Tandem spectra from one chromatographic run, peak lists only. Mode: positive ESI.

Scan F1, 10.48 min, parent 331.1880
m/z	I [%]
174.995	24
210.104	20
211.085	40
231.137	20
252.964	62
274.054	17
275.122	78
296.115	17
299.209	23
313.166	100

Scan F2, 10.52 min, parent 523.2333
m/z	I [%]
318.105	14
339.352	43
426.253	16
464.188	13
465.284	11
466.179	26
469.181	8
506.208	100
507.149	28
515.669	23

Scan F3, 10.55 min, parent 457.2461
m/z	I [%]
371.144	13
372.156	17
394.305	15
397.070	44
399.194	41
401.148	15
425.399	15
439.236	100
440.154	41
448.728	17

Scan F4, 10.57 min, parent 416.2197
m/z	I [%]
278.845	17
280.018	27
313.252	20
339.370	14
342.260	15
355.824	12
372.254	13
375.085	40
398.197	67
399.184	100

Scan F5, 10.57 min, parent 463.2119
m/z	I [%]
123.056	1
128.955	1
147.116	2
176.991	1
275.008	23
351.039	22
353.188	2
354.192	5
355.192	4
407.101	100

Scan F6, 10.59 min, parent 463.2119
m/z	I [%]
351.171	5
355.173	5
403.047	3
406.382	7
407.077	100
418.939	3
445.006	11
445.949	4
454.023	2
454.946	5

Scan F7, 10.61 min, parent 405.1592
m/z	I [%]
119.026	12
119.085	3
175.015	31
227.046	6
231.078	8
291.138	2
293.034	64
297.124	8
349.096	100
405.161	4

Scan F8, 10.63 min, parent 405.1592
m/z	I [%]
345.005	2
349.053	100
387.211	3

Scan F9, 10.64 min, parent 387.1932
m/z	I [%]
166.061	1
168.053	3
175.015	11
227.046	1
231.078	7
253.170	2
275.067	9
331.130	100

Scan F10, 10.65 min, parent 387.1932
m/z	I [%]
183.205	1
264.072	2
326.941	2
331.104	100
331.823	2
343.103	1
369.145	7
370.185	2

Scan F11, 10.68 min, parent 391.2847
m/z	I [%]
113.110	28
148.951	74
167.095	15
261.126	22
279.116	100
279.789	4
330.880	4
347.118	3
358.250	3
373.240	21

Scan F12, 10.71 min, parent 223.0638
m/z	I [%]
105.034	17
117.070	3
145.065	16
191.086	2
194.073	1
205.101	10
207.032	24
209.011	15
210.991	1
223.064	100

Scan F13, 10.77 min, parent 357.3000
m/z	I [%]
113.114	15
115.105	30
133.030	21
245.137	54
269.120	13
297.178	19
311.262	14
325.193	51
339.207	100
340.984	46

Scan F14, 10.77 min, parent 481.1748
m/z	I [%]
149.036	4
179.046	5
181.026	25
189.031	13
245.093	39
369.050	8
371.188	18
424.135	4
425.112	100
449.175	9

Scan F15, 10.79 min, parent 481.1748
m/z	I [%]
369.159	18
370.184	15
371.168	80
423.208	3
424.128	7
425.085	100
448.203	15
449.217	19
462.548	3
464.165	3

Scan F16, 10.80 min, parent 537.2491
m/z	I [%]
147.080	12
147.971	4
181.026	6
369.182	100
416.041	4
432.760	4
443.930	4
444.737	4
447.168	13
479.191	6

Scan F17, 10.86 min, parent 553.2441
m/z	I [%]
461.306	3
479.193	11
480.197	20
493.233	2
495.186	100
496.233	4
497.201	2
508.926	3
535.266	12
544.218	4

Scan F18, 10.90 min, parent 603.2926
m/z	I [%]
189.100	4
259.289	4
269.193	76
287.173	58
317.015	20
335.062	11
343.261	5
361.231	100
441.226	14
585.324	49

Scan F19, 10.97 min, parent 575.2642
m/z	I [%]
479.246	90
490.177	19
515.273	23
517.325	44
519.228	52
547.143	71
557.117	76
558.155	41
566.208	13
575.268	100

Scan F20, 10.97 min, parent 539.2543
m/z	I [%]
149.045	7
184.072	18
300.060	8
301.058	10
369.184	14
370.186	37
371.188	100
401.265	6
449.173	18
481.203	17

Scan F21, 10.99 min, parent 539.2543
m/z	I [%]
311.241	8
385.393	8
477.875	5
479.217	10
480.305	23
481.217	100
495.250	15
506.276	13
521.191	30
522.173	17

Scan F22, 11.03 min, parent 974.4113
m/z	I [%]
605.820	34
678.266	31
828.445	37
859.422	29
889.661	42
943.904	39
950.380	29
956.710	100
957.371	30
963.798	28

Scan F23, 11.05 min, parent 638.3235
m/z	I [%]
142.123	100
160.133	44
184.073	2
337.018	2
369.180	4
393.085	3
394.087	2
525.180	2
526.185	8
582.245	27

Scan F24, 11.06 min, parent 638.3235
m/z	I [%]
458.218	17
473.958	11
479.208	21
566.223	9
577.997	9
579.084	9
582.216	100
582.890	13
594.220	11
620.270	32

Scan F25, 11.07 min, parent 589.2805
m/z	I [%]
96.068	2
110.981	2
111.092	100
127.928	2
144.014	2
305.979	7
354.034	2
385.775	2
501.177	29
503.213	2

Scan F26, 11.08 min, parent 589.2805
m/z	I [%]
365.311	58
479.238	42
527.384	28
529.174	56
529.977	48
531.333	56
544.904	35
570.742	33
571.430	100
572.388	74

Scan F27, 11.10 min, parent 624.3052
m/z	I [%]
479.225	52
523.106	9
536.379	8
568.285	14
580.060	15
588.047	8
592.931	10
606.298	21
607.465	13
624.298	100

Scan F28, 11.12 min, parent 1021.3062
m/z	I [%]
541.124	14
542.184	18
543.118	100
543.751	4

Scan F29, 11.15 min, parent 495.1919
m/z	I [%]
313.069	2
369.143	16
439.110	100

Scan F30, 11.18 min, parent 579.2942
m/z	I [%]
245.232	3
316.998	14
335.030	11
337.239	32
337.876	2
425.379	1
479.263	4
480.218	11
561.289	100
562.413	2

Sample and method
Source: Homo sapiens
Mass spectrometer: LTQ Orbitrap Velos
Method: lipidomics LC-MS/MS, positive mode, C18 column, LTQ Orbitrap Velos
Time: 36 h
Extract: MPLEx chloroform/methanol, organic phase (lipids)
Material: cultured lung cells, lipid extract
Strain: Calu-3
Treatment: mock infection
Title: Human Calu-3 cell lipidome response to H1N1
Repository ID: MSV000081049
